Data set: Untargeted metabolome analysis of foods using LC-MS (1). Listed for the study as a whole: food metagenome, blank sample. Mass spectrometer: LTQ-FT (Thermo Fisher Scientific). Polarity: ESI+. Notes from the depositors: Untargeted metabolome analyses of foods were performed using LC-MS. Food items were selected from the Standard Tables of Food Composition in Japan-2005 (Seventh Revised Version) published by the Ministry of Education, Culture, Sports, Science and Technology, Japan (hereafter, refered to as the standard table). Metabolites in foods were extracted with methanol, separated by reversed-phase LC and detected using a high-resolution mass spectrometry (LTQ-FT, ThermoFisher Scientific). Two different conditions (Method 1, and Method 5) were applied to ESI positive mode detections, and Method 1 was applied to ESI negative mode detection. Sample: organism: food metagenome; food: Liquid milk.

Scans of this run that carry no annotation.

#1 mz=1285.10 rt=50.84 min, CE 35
mass/charge Relative
896.3551    576
897.0649    351
988.6205    350
1060.2686   281
1105.0012   568
1130.8308   492
1159.2281   281
1162.4755   406
1206.0151   758
1244.9412   374
1247.0981   370
1258.2631   999
1260.1753   678
1262.4626   405

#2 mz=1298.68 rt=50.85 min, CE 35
mass/charge Relative
815.5961    276
1032.6649   999
1033.7211   358
1128.2257   217
1137.8923   240
1146.8325   334
1204.8427   249
1210.0837   241
1214.8424   229
1222.6211   801
1223.6200   429
1224.6211   235
1228.7906   208
1253.1180   327

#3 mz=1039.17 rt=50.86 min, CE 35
mass/charge Relative
572.7692    143
665.6192    135
795.6598    205
851.2628    110
894.8319    51
962.6420    999

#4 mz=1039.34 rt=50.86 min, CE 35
mass/charge Relative
404.4028    142
406.1548    218
447.9658    218
568.2670    165
797.3883    273
827.6168    240
875.6809    219
908.9408    999
920.4244    122
969.2001    492
1021.7358   339
1027.9774   875
1029.7208   327
1035.7704   251

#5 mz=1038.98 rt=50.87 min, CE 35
mass/charge Relative
778.2834    465
841.5704    484
849.1327    179
858.1842    681
940.9510    920
972.9050    564
976.6117    526
984.2875    999
994.6425    345
1010.6938   198
1020.2916   437
1021.2769   257
1022.0272   515

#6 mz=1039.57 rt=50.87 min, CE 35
mass/charge Relative
409.1277    54
468.4304    94
809.5985    45
869.2579    188
920.6383    165
972.4435    247
974.7411    999
1011.2854   67
1017.3995   90
1021.8650   426

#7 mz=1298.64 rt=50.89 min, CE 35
mass/charge Relative
930.4564    547
957.2468    276
1032.5663   586
1081.0923   583
1113.8453   447
1132.8572   467
1201.2018   438
1218.8459   383
1241.3850   459
1252.7886   476
1261.8076   298
1269.9009   648
1277.2322   999
1284.7479   811

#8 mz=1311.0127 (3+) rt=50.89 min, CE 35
mass/charge Relative
1857.3873   100
1932.4464   164
1941.2802   129
1971.3309   999
1972.5404   590
1976.6262   248
1977.5682   235
1981.9895   101
1989.5818   246
1991.1937   154
1992.9047   118
1994.0580   186
1998.4500   185
1999.4291   306

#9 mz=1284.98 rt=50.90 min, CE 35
mass/charge Relative
440.9262    152
691.7858    659
882.5670    164
940.9718    410
966.8242    295
1115.8175   398
1152.5437   833
1171.6007   152
1185.4227   787
1203.0674   633
1213.7113   187
1220.0201   999
1257.8030   674
1274.4637   480

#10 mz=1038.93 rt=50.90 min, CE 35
mass/charge Relative
543.6125    463
699.6229    371
936.6423    447
940.7931    678
988.8932    999
1021.6075   603

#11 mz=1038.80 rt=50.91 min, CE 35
mass/charge Relative
507.5454    281
827.0966    83
906.8541    120
921.5055    98
964.9949    355
995.6925    999
1020.7477   163

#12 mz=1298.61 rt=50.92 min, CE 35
mass/charge Relative
596.2672    367
697.5533    517
992.8761    797
1045.8264   445
1171.4998   413
1195.0592   633
1203.6117   620
1209.2310   999
1218.2198   417
1223.7742   369
1253.7867   799
1270.4187   842
1280.6627   416
1286.1732   759
